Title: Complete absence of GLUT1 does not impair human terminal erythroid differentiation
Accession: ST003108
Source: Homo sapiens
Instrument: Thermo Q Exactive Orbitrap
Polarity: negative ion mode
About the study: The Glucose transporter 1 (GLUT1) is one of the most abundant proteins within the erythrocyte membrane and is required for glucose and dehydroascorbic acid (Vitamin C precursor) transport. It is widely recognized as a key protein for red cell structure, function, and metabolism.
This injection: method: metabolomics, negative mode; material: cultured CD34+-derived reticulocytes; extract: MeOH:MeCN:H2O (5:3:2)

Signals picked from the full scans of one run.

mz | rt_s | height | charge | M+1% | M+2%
484.8701 | 43 | 3.8e4 | - | - | -
364.8693 | 43 | 3.3e4 | - | - | -
514.8594 | 43 | 3.0e4 | - | - | -
468.8961 | 43 | 3.0e4 | - | - | -
500.8441 | 43 | 3.0e4 | - | - | -
432.8567 | 43 | 2.6e4 | - | - | -
582.8472 | 43 | 2.5e4 | - | - | -
249.9634 | 43 | 2.3e4 | - | - | -
568.8315 | 43 | 2.2e4 | - | - | -
378.8850 | 43 | 2.1e4 | - | - | -
302.9684 | 43 | 1.8e4 | - | - | -
296.8821 | 43 | 1.7e4 | - | - | -
516.8175 | 43 | 1.4e4 | - | - | -
636.8195 | 43 | 1.4e4 | - | - | -
598.8212 | 43 | 1.4e4 | - | - | -
666.8092 | 43 | 1.4e4 | - | - | -
530.8332 | 43 | 1.3e4 | - | - | -
166.9926 | 43 | 1.3e4 | - | - | -
734.7973 | 43 | 1.1e4 | - | - | -
418.8789 | 43 | 1.0e4 | - | - | -
364.9085 | 43 | 9.7e3 | - | - | -
470.8908 | 43 | 9.2e3 | - | - | -
310.8979 | 43 | 9.1e3 | - | - | -
432.8951 | 43 | 8.8e3 | - | - | -
516.8576 | 43 | 8.8e3 | - | - | -
756.7977 | 43 | 7.7e3 | - | - | -
250.9643 | 43 | 7.4e3 | - | - | -
354.8406 | 43 | 7.0e3 | - | - | -
434.8540 | 43 | 6.8e3 | - | - | -
742.7840 | 43 | 6.6e3 | - | - | -
78.9172 | 43 | 6.2e3 | - | - | -
363.9147 | 43 | 6.1e3 | - | - | -
600.7796 | 43 | 6.0e3 | - | - | -
182.9761 | 43 | 5.9e3 | - | - | -
736.7561 | 43 | 5.5e3 | - | - | -
586.8041 | 43 | 4.5e3 | - | - | -
600.8191 | 43 | 4.5e3 | - | - | -
642.7650 | 43 | 4.4e3 | - | - | -
401.9120 | 43 | 4.4e3 | - | - | -
380.8434 | 43 | 3.8e3 | - | - | -
234.9806 | 44 | 2.0e4 | - | - | -
213.0849 | 44 | 1.9e4 | - | - | -
212.9202 | 44 | 1.7e4 | - | - | -
584.8056 | 44 | 1.5e4 | - | - | -
590.8345 | 44 | 1.4e4 | - | - | -
250.9548 | 44 | 1.3e4 | - | - | -
652.7939 | 44 | 1.2e4 | - | - | -
282.9063 | 44 | 1.2e4 | - | - | -
402.9040 | 44 | 1.2e4 | - | - | -
690.7701 | 44 | 1.1e4 | - | - | -
198.9442 | 44 | 1.1e4 | - | - | -
674.7965 | 44 | 1.1e4 | - | - | -
620.8235 | 44 | 1.1e4 | - | - | -
536.8625 | 44 | 1.0e4 | - | - | -
486.8659 | 44 | 9.8e3 | - | - | -
502.8413 | 44 | 9.1e3 | - | - | -
468.8755 | 44 | 8.6e3 | - | - | -
386.9297 | 44 | 8.4e3 | - | - | -
604.8497 | 44 | 8.0e3 | - | - | -
448.8306 | 44 | 7.5e3 | - | - | -
688.8100 | 44 | 7.3e3 | - | - | -
440.9014 | 44 | 7.1e3 | - | - | -
758.7575 | 44 | 6.9e3 | - | - | -
658.8226 | 44 | 6.8e3 | - | - | -
676.7922 | 44 | 6.7e3 | - | - | -
774.7313 | 44 | 6.7e3 | - | - | -
672.8371 | 44 | 6.5e3 | - | - | -
370.9557 | 44 | 6.4e3 | - | - | -
682.7827 | 44 | 6.4e3 | - | - | -
704.7834 | 44 | 6.3e3 | - | - | -
426.0220 | 44 | 6.2e3 | - | - | -
520.8887 | 44 | 6.2e3 | - | - | -
454.9169 | 44 | 5.7e3 | - | - | -
484.9074 | 44 | 5.6e3 | - | - | -
580.8065 | 44 | 5.6e3 | - | - | -
618.8653 | 44 | 5.5e3 | - | - | -
298.8799 | 44 | 4.8e3 | - | - | -
400.9450 | 44 | 4.0e3 | - | - | -
554.8544 | 44 | 3.9e3 | - | - | -
460.8638 | 44 | 3.6e3 | - | - | -
338.8874 | 44 | 3.3e3 | - | - | -
288.9528 | 44 | 3.0e4 | - | - | -
99.0048 | 44 | 2.5e4 | - | - | -
270.9000 | 44 | 7.5e3 | - | - | -
199.0691 | 44 | 7.4e3 | - | - | -
114.9788 | 44 | 5.8e3 | - | - | -
574.8606 | 44 | 5.6e3 | - | - | -
664.7686 | 44 | 5.4e3 | - | - | -
788.7462 | 44 | 4.2e3 | - | - | -
588.8760 | 44 | 4.0e3 | - | - | -
522.8469 | 45 | 2.0e4 | - | - | -
606.8086 | 45 | 1.9e4 | - | - | -
622.7824 | 45 | 1.8e4 | - | - | -
318.9423 | 45 | 1.8e4 | - | - | -
404.8619 | 45 | 1.5e4 | - | - | -
334.9174 | 45 | 1.4e4 | - | - | -
552.8365 | 45 | 1.3e4 | - | - | -
294.8977 | 45 | 8.2e3 | - | - | -
568.8103 | 45 | 7.6e3 | - | - | -
512.8184 | 45 | 7.1e3 | - | - | -
